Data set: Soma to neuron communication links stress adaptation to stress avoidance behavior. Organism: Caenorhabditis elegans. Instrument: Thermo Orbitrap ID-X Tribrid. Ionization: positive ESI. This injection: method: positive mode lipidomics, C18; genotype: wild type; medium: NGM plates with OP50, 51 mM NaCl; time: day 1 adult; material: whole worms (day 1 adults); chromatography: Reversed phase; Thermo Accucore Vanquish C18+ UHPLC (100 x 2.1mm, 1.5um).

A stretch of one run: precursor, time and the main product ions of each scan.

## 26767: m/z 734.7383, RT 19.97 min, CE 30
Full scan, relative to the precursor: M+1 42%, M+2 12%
m/z = 88.1119, 89.1156
I = 100.00, 4.07

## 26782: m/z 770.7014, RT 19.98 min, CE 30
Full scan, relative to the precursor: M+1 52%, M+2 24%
m/z = 88.1119, 93.0252, 291.9233, 427.8993, 550.7020, 589.5309, 607.2996, 612.5063
I = 86.90, 75.07, 73.40, 79.34, 87.65, 78.77, 70.05, 100.00

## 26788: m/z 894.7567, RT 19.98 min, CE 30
m/z = 95.0853, 97.1010, 105.0700, 109.1011, 111.1174, 121.1015, 123.1167, 135.1170, 387.4509, 576.5047, 577.5205, 579.5289, 589.5209, 591.5323, 595.4769, 597.4764, 598.4963, 599.4941
I = 55.52, 31.30, 26.61, 64.99, 26.95, 44.82, 37.04, 71.58, 25.44, 60.50, 100.00, 27.32, 49.93, 53.42, 30.40, 31.96, 33.91, 45.87

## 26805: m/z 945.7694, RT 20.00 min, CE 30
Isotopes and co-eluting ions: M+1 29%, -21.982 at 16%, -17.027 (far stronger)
m/z = 102.1274, 135.1177, 214.7870, 326.0309, 398.1497, 603.5288
I = 100.00, 66.36, 57.42, 55.18, 58.25, 65.23

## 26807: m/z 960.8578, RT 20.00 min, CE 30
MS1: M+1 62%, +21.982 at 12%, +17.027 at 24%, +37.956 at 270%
m/z = 102.1279, 109.1012, 117.8377, 241.1573, 265.2498, 270.8341, 277.2196, 438.3530, 476.0843, 547.4419, 631.5631
I = 100.00, 59.13, 39.36, 43.12, 46.39, 36.96, 43.77, 36.47, 43.95, 36.62, 63.38

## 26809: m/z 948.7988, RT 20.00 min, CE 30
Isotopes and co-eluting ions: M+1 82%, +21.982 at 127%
m/z = 102.1278, 109.1012, 453.0427, 601.5199, 617.5472
I = 100.00, 69.85, 51.78, 84.70, 71.06

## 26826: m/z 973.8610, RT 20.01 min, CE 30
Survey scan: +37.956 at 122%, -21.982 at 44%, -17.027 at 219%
m/z = 102.1278, 239.2063, 247.9539, 290.7763, 353.3062, 905.1321
I = 100.00, 25.02, 25.07, 22.09, 24.58, 24.48

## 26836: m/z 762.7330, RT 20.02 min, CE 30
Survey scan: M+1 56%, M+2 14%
m/z = 88.1119
I = 100.00

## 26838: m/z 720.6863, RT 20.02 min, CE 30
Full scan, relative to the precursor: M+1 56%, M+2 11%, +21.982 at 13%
m/z = 88.1121, 97.1015, 111.1167, 136.8238, 146.8210, 245.7284, 478.9723, 629.1101
I = 100.00, 46.19, 62.50, 49.78, 46.34, 49.00, 47.44, 51.95

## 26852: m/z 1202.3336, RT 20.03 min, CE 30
m/z = 149.0447, 167.0552, 221.0842, 222.0849, 225.0428, 239.0947, 281.0510, 285.0096, 299.0615, 300.0625, 341.0175, 342.0187, 355.0699, 356.0702, 359.0283, 360.0289, 415.0367, 429.0883
I = 84.81, 20.41, 94.63, 20.35, 71.78, 66.11, 58.74, 33.40, 100.00, 27.12, 40.84, 16.41, 87.06, 33.67, 79.98, 24.90, 24.85, 28.17

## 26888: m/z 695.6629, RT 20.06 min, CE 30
m/z = 83.0854, 88.1120, 97.1012, 111.1169, 112.1201, 126.1352, 296.1927, 354.8574, 457.3013
I = 31.45, 49.00, 78.66, 100.00, 32.10, 29.37, 30.40, 29.22, 29.98

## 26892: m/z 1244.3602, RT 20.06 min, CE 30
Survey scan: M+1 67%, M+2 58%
m/z = 270.8195, 875.0043
I = 100.00, 86.82

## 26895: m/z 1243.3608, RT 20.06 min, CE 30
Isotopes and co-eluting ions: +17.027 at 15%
m/z = 129.5992, 177.5679, 394.8223, 688.1074, 1021.8443
I = 100.00, 83.98, 86.38, 88.72, 97.27

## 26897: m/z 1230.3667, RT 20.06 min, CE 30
m/z = 156.2850, 255.0900, 261.6569
I = 83.64, 85.84, 100.00

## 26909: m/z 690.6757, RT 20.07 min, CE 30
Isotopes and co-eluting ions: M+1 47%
m/z = 78.0425, 81.0696, 83.0855, 85.1011, 88.1121, 95.0854, 97.1011, 102.1275, 263.2377, 288.8449, 290.3178, 600.5297
I = 49.19, 96.00, 61.47, 57.42, 61.43, 71.97, 62.84, 74.51, 100.00, 50.44, 45.65, 48.39

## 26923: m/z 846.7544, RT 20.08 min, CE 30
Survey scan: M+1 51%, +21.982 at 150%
m/z = 97.0027, 109.1006, 184.0736, 273.7933
I = 66.92, 100.00, 81.73, 71.82

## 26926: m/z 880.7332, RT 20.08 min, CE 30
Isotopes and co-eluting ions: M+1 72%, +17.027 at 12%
m/z = 93.0699, 95.0856, 107.0856, 109.1013, 111.1169, 121.1007, 123.1165, 134.8640, 135.1175, 210.1790, 261.2203, 564.5049, 565.5140, 579.5345, 587.5018, 591.5370, 592.5465, 679.8295
I = 66.89, 100.00, 35.82, 50.88, 36.04, 66.80, 32.86, 28.49, 36.38, 34.59, 31.86, 40.01, 40.92, 41.80, 36.79, 41.09, 40.45, 35.52

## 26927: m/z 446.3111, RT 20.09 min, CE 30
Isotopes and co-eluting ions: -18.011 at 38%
m/z = 88.1118, 102.1276, 218.8194, 339.8021
I = 100.00, 58.54, 10.00, 9.01

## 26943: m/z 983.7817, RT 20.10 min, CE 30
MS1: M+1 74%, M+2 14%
m/z = 296.2938, 348.1191, 472.0492, 575.5406, 576.5569, 643.0071, 864.7289
I = 74.22, 80.22, 80.66, 100.00, 98.88, 68.85, 84.23

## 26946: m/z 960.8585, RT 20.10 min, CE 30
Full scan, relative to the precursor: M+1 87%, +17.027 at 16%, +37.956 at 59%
m/z = 101.2627, 102.1278, 361.6919
I = 31.49, 100.00, 30.10

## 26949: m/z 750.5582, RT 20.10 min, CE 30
m/z = 88.1119, 89.1151
I = 100.00, 9.36

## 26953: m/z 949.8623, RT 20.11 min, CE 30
m/z = 102.1275, 123.1173, 261.0201, 281.8891, 338.3260, 511.9075, 615.5304
I = 100.00, 7.25, 6.20, 6.45, 6.24, 6.17, 8.11

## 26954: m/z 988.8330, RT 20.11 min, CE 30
m/z = 230.4061, 257.7385, 858.6149
I = 100.00, 97.27, 95.17

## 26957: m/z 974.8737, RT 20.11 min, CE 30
m/z = 102.1275, 450.5098, 454.7892, 536.6501
I = 100.00, 11.50, 13.31, 14.62

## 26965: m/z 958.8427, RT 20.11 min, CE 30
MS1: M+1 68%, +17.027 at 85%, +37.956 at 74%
m/z = 118.8578, 148.0376, 617.5439, 684.0331
I = 73.39, 71.92, 100.00, 79.44

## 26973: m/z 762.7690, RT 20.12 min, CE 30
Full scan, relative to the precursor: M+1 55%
m/z = 102.1275
I = 100.00

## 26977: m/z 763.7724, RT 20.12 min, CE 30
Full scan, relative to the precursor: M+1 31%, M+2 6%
m/z = 81.0698, 95.0853, 102.1275, 103.1309, 121.1011, 479.4093, 507.4414, 521.4558, 575.5026
I = 4.24, 4.82, 100.00, 11.80, 3.19, 13.64, 4.41, 5.66, 5.07

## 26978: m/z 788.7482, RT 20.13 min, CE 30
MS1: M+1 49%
m/z = 88.1119, 184.0741
I = 100.00, 10.63

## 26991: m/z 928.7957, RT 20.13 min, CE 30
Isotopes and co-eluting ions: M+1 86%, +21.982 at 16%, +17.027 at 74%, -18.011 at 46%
m/z = 97.1013, 107.0855, 109.1014, 121.1009, 133.1005, 135.1167, 147.1167, 149.1330, 161.1335, 184.0740, 277.2171, 325.2743, 589.5218, 591.5383, 609.4845, 615.5173, 617.5502, 629.5161
I = 59.13, 60.30, 89.84, 48.83, 40.16, 67.77, 58.01, 44.38, 40.58, 71.00, 90.92, 46.19, 98.29, 59.67, 61.13, 100.00, 75.88, 63.87

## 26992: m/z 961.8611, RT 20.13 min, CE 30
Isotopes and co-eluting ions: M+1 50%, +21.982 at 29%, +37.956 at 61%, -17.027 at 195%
m/z = 102.1276, 109.1011, 615.5355, 631.5609, 912.6649
I = 100.00, 33.03, 80.71, 53.12, 33.13

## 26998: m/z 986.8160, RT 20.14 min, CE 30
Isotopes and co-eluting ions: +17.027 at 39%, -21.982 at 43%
m/z = 166.0099, 228.7923, 310.3111, 579.5379, 908.0440
I = 20.68, 21.53, 25.71, 100.00, 21.29

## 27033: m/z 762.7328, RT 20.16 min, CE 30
m/z = 88.1121, 102.1275
I = 3.92, 100.00

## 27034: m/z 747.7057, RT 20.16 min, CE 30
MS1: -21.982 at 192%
m/z = 88.1119, 133.0858
I = 100.00, 3.23

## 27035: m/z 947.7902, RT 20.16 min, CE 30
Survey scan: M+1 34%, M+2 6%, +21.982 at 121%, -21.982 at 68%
m/z = 109.1016, 121.1020, 497.8037, 603.5346, 617.5525, 645.4870
I = 100.00, 82.45, 87.44, 88.18, 89.13, 88.84

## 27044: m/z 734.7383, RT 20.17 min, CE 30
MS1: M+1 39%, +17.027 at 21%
m/z = 88.1120, 137.3885, 186.4456
I = 100.00, 44.95, 42.36

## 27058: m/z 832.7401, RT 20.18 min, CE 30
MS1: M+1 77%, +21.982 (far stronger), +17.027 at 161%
m/z = 92.0421, 95.0856, 104.0066, 184.0738
I = 53.81, 55.57, 60.55, 100.00

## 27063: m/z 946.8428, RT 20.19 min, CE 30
m/z = 102.1276, 107.0857, 109.1015, 119.0852, 121.1014, 129.0703, 131.0856, 133.1013, 161.1330, 601.5177, 603.5363, 615.5337, 623.5003, 624.5137, 626.5317, 627.5290, 629.5515, 631.5679
I = 81.64, 72.75, 89.40, 57.71, 86.28, 37.40, 41.63, 36.28, 38.21, 58.94, 51.51, 94.29, 46.44, 47.68, 47.68, 43.26, 100.00, 58.40

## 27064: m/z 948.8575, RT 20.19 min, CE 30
m/z = 102.1277, 200.0661, 603.5347
I = 100.00, 46.72, 58.10

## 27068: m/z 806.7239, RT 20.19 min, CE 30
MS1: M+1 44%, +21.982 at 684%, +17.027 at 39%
m/z = 88.1118, 184.0731, 200.8707, 393.7996, 548.4944
I = 100.00, 53.52, 27.86, 29.64, 26.12

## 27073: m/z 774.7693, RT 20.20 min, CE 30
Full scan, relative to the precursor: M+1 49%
m/z = 88.1119
I = 100.00

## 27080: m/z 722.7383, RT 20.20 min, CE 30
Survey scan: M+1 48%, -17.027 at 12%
m/z = 81.2049, 88.1119, 235.3224, 294.1978
I = 5.50, 100.00, 6.71, 5.29

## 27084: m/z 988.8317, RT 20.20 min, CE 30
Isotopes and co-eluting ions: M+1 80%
m/z = 348.3779, 620.7951, 651.0516, 947.1335
I = 98.49, 100.00, 95.36, 87.70

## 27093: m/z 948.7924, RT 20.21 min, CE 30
m/z = 102.1273, 121.1003, 360.0496, 603.5331, 617.5415, 862.4645
I = 100.00, 69.92, 46.24, 89.50, 61.23, 50.10

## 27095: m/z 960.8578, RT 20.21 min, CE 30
m/z = 102.1278, 104.8183, 171.5504, 200.5594, 259.3505
I = 100.00, 78.76, 77.54, 86.08, 72.61

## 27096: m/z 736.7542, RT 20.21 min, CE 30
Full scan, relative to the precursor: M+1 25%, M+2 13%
m/z = 88.1121, 102.1277, 427.0628
I = 32.25, 100.00, 12.18

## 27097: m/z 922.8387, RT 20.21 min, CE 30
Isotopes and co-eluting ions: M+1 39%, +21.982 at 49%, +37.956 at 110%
m/z = 109.1013, 121.1014, 135.1170, 186.7850, 265.2565, 488.3956, 569.4266, 603.5393, 604.5457, 605.5427, 618.5514, 639.6023, 641.4529
I = 100.00, 48.10, 58.94, 46.73, 38.87, 41.94, 42.02, 56.30, 51.90, 82.37, 53.52, 48.56, 84.38

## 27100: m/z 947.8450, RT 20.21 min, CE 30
m/z = 106.0728, 107.0852, 109.1015, 110.1046, 117.0699, 119.0855, 121.1014, 131.0858, 135.1172, 169.7906, 201.1630, 206.8851, 616.5334, 626.5246, 627.5261, 628.5281, 632.5651, 670.9125
I = 42.80, 70.75, 100.00, 43.82, 42.65, 59.72, 70.41, 49.44, 45.19, 46.46, 47.49, 39.16, 84.72, 46.41, 81.30, 66.06, 58.40, 39.60

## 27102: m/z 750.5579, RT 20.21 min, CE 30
m/z = 88.1119
I = 100.00

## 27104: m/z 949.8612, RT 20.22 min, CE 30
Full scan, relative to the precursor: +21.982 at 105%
m/z = 102.1273, 141.2588, 148.6328, 182.9324, 299.4020
I = 100.00, 7.20, 8.28, 7.03, 7.18

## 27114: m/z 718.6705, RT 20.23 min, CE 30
m/z = 102.1276, 104.2981, 169.7359, 218.8342, 223.3116, 280.8354
I = 100.00, 95.56, 80.91, 86.82, 89.11, 82.96

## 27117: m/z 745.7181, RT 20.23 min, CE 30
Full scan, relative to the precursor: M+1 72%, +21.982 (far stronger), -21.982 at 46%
m/z = 89.0596, 133.0860, 172.4982, 247.3549
I = 72.89, 100.00, 56.36, 52.57

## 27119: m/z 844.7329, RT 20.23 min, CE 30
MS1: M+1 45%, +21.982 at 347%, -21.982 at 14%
m/z = 109.1014, 120.3364, 170.6877, 184.0740, 392.2202
I = 67.24, 88.53, 73.88, 100.00, 79.00

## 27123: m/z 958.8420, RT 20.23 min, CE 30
m/z = 105.0698, 107.0855, 109.1015, 117.0697, 119.0860, 121.1013, 131.0846, 135.1171, 145.1025, 149.8416, 173.1326, 201.1637, 234.0213, 354.3097, 638.5269, 639.5290, 654.1670
I = 80.27, 56.20, 45.21, 67.63, 72.71, 91.11, 100.00, 69.09, 62.01, 50.63, 51.81, 56.93, 44.29, 62.94, 69.48, 63.38, 48.22

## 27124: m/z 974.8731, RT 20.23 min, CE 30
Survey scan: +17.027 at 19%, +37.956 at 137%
m/z = 102.1273, 165.9490, 360.9720, 613.6713
I = 100.00, 11.74, 14.50, 13.17

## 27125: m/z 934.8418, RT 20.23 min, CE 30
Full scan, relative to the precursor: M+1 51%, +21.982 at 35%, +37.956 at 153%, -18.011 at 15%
m/z = 102.1280, 109.1011, 121.1016, 133.1015, 194.1810, 313.7147, 325.2704, 327.2878, 589.5178, 603.5417, 614.5093, 617.5515, 618.5542, 633.4864, 665.4481
I = 68.65, 67.72, 68.12, 62.35, 41.46, 50.63, 59.03, 74.85, 100.00, 76.61, 44.04, 99.37, 45.29, 76.17, 64.99

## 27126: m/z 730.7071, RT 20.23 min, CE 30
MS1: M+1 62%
m/z = 83.0856, 88.1117, 95.0851, 102.1276, 109.1012, 123.1170, 271.2410, 288.7910, 307.2626, 339.2902, 707.4970
I = 83.35, 59.67, 96.78, 68.02, 99.61, 86.18, 67.09, 55.86, 72.71, 100.00, 58.01

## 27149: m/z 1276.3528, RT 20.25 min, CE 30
m/z = 149.0448, 167.0554, 207.0326, 221.0843, 225.0425, 239.0948, 267.0003, 281.0513, 285.0096, 299.0617, 341.0175, 344.9767, 355.0699, 356.0702, 359.0283, 400.9845, 415.0355, 429.0891
I = 65.33, 13.49, 12.90, 86.57, 66.11, 59.18, 10.23, 57.86, 30.20, 96.09, 39.67, 12.15, 100.00, 9.31, 68.60, 14.81, 27.54, 31.18

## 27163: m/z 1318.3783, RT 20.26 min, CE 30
m/z = 267.6436, 303.1307, 687.9183
I = 85.21, 100.00, 90.38

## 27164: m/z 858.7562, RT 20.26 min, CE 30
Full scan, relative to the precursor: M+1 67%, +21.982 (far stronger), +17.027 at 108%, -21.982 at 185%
m/z = 93.0696, 95.0855, 109.1012, 121.1013, 149.9564, 175.0088, 184.0734, 206.1737, 560.4798, 572.4767, 601.5059
I = 100.00, 92.77, 95.02, 55.37, 63.53, 57.67, 60.55, 67.63, 85.11, 66.41, 62.11

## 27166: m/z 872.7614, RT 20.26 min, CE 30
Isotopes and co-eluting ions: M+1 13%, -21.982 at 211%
m/z = 95.0858, 254.5414
I = 100.00, 77.78

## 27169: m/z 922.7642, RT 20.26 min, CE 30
m/z = 107.0859, 109.1016, 124.0436, 139.9128, 173.9193, 196.9245, 274.2580, 341.0074, 361.8372, 430.8224, 591.5391, 604.5364, 817.7218, 873.6232
I = 62.59, 69.64, 65.94, 59.82, 64.28, 62.63, 66.26, 67.55, 66.87, 74.24, 100.00, 88.92, 64.28, 67.70

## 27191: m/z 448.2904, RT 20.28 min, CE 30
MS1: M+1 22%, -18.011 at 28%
m/z = 65.3536, 76.1701, 76.2052, 88.1119, 102.1278, 105.4134, 123.6858, 383.9778
I = 6.27, 7.57, 6.21, 100.00, 22.78, 6.66, 6.55, 6.87

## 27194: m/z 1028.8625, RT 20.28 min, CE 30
m/z = 182.0279, 442.7136, 456.0609, 1012.2434
I = 72.71, 84.42, 98.49, 100.00

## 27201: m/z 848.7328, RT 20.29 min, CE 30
m/z = 89.1156, 95.0854, 102.1274, 109.1017, 240.8588, 505.0453, 549.4797, 561.4893, 589.5220, 606.4633, 617.5528
I = 29.31, 48.17, 69.78, 37.80, 26.40, 29.94, 34.40, 92.77, 35.36, 29.50, 100.00

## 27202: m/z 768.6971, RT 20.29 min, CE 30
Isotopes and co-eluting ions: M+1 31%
m/z = 95.0857, 230.0715, 313.9487, 508.4465
I = 68.21, 56.01, 65.58, 100.00

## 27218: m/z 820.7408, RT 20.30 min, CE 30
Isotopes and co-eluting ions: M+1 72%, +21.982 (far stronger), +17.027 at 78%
m/z = 86.0024, 95.0853, 109.1010, 123.1170, 184.0737, 364.8831, 534.4581, 535.4611, 550.4964, 551.4969, 559.4626, 560.4767, 561.4834, 562.4924, 563.4940
I = 42.07, 80.57, 71.63, 60.94, 79.59, 41.85, 65.04, 85.01, 60.06, 42.58, 37.11, 100.00, 70.31, 71.00, 91.50

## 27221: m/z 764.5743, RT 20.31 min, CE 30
m/z = 88.1119, 102.1275
I = 5.49, 100.00

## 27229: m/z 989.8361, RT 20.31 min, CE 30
m/z = 135.1632, 184.1709, 403.7886, 406.0400
I = 100.00, 97.95, 86.72, 94.04

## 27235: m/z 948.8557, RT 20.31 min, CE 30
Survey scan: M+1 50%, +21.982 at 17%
m/z = 102.1279, 123.1163, 130.8575, 249.7859, 456.1785, 504.7264, 603.5291, 617.5458, 627.5215
I = 88.82, 63.23, 47.90, 57.57, 48.29, 47.24, 91.89, 100.00, 49.51

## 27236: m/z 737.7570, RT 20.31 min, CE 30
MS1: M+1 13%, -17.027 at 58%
m/z = 88.1120, 89.1157, 407.7242, 418.3411
I = 100.00, 13.68, 10.83, 9.25

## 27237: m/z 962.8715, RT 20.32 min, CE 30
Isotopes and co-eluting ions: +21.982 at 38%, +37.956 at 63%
m/z = 100.8772, 102.1278, 460.9489, 617.5447, 660.5067, 674.1593, 848.6486
I = 27.65, 100.00, 31.17, 29.99, 38.43, 26.94, 29.32

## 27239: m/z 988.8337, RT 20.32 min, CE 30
m/z = 107.9881, 150.1905, 184.0333
I = 83.15, 100.00, 88.67

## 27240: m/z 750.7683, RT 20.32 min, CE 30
m/z = 88.1119, 102.1275
I = 100.00, 5.05

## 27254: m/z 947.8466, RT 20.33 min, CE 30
m/z = 107.0854, 109.1008, 117.0697, 119.0857, 120.0885, 121.1012, 133.1014, 135.1171, 145.1011, 159.1169, 201.1638, 202.1670, 340.2933, 615.5365, 616.5417, 625.5140, 626.5153, 627.5302
I = 88.87, 100.00, 65.09, 75.00, 45.61, 67.87, 46.61, 48.61, 54.05, 54.00, 69.68, 74.12, 58.15, 71.34, 76.56, 83.69, 46.85, 63.09
